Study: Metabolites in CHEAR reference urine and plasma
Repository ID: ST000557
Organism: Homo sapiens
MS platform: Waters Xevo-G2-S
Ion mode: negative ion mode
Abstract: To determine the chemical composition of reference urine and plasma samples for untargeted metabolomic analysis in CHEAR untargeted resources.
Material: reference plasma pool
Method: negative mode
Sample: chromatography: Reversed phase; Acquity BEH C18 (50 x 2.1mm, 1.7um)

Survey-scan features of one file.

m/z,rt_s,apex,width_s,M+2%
1041.058,99,6.5e3,7,-
957.052,99,6.2e3,6,-
512.992,99,6.0e3,11,-
266.990,100,1.4e4,11,-
360.990,100,1.4e4,7,-
420.999,100,1.3e4,9,-
283.003,100,1.2e4,9,-
336.988,100,1.2e4,12,-
729.016,100,1.2e4,6,-
378.981,100,1.0e4,12,-
352.991,100,9.8e3,10,-
619.006,100,9.5e3,18,-
540.993,100,9.3e3,6,-
630.998,100,9.1e3,7,-
436.981,100,9.0e3,12,-
578.995,100,8.4e3,4,-
577.004,100,8.3e3,14,-
647.005,100,8.1e3,26,-
633.013,100,7.9e3,17,-
887.047,100,7.9e3,11,-
562.993,100,7.4e3,7,-
519.035,100,7.3e3,10,-
681.029,100,7.0e3,9,-
715.040,100,6.9e3,11,-
701.008,100,6.7e3,16,-
469.023,100,5.6e3,11,-
441.004,101,1.4e4,10,-
717.028,101,1.4e4,14,-
288.993,101,1.3e4,11,-
743.024,101,1.2e4,9,-
809.030,101,1.0e4,19,-
483.014,101,9.0e3,10,-
500.986,101,8.1e3,7,-
849.023,101,7.9e3,12,-
677.000,101,6.2e3,9,-
320.999,102,1.4e4,10,-
370.990,102,1.4e4,10,-
729.032,102,1.3e4,6,-
484.994,102,1.3e4,17,-
458.992,102,1.1e4,12,-
